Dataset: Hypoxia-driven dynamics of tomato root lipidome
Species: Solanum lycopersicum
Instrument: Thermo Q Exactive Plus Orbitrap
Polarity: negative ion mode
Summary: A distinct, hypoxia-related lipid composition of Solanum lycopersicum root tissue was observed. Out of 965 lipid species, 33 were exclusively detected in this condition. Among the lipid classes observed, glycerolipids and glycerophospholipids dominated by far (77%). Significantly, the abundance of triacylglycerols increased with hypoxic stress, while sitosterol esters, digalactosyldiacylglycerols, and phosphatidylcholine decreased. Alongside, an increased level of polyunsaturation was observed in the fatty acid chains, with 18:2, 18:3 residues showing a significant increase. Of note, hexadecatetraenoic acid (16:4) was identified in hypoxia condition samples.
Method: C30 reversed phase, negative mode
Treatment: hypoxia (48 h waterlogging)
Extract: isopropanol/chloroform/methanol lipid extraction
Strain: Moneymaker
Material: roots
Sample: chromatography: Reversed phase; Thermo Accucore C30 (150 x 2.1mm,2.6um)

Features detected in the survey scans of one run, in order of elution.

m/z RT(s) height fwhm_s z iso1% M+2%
257.9085 531 1.6e5 28 - - -
201.8584 531 6.0e4 20 - - -
142.9278 532 4.3e5 6 - - -
144.9173 532 5.7e4 5 - - -
118.9229 533 4.2e5 10 - - -
112.9450 533 1.3e5 8 - - -
115.8794 533 6.3e4 15 - - -
112.9463 535 1.0e5 3 - - -
145.0494 536 1.7e5 50 - - -
341.3061 536 8.3e4 9 1 25 -
115.9591 536 6.4e4 14 - - -
144.9778 536 5.5e4 19 - - -
142.9278 537 4.4e5 5 - - -
113.0230 537 1.8e5 5 - - -
112.9802 537 1.4e5 8 - - -
149.9357 538 4.6e5 14 1 3 -
607.4218 538 1.4e5 9 1 38 -
115.9152 538 7.3e4 17 - - -
144.8654 538 5.5e4 16 - - -
112.9450 539 1.4e5 9 - - -
118.9228 539 3.3e5 3 - - -
707.4489 539 2.9e5 9 1 24 -
142.9278 541 4.2e5 13 - - -
158.9896 541 7.8e4 2 - - -
121.0281 542 1.6e5 138 - - -
115.8785 542 6.3e4 11 - - -
113.9875 542 4.7e5 16 - - -
117.9177 542 3.0e5 24 - - -
100.9245 542 2.8e5 17 - - -
131.9144 542 2.3e5 40 - - -
115.9153 542 6.5e4 16 - - -
158.9676 542 5.9e4 8 - - -
137.0232 543 7.4e4 148 - - -
158.9812 544 5.5e4 12 - - -
113.0233 544 1.5e5 7 - - -
158.9896 544 8.2e4 5 - - -
261.9141 544 7.4e4 89 - - -
113.9249 545 4.2e5 8 - - -
130.9277 545 1.7e5 8 - - -
765.4714 545 5.8e4 6 1 47 -
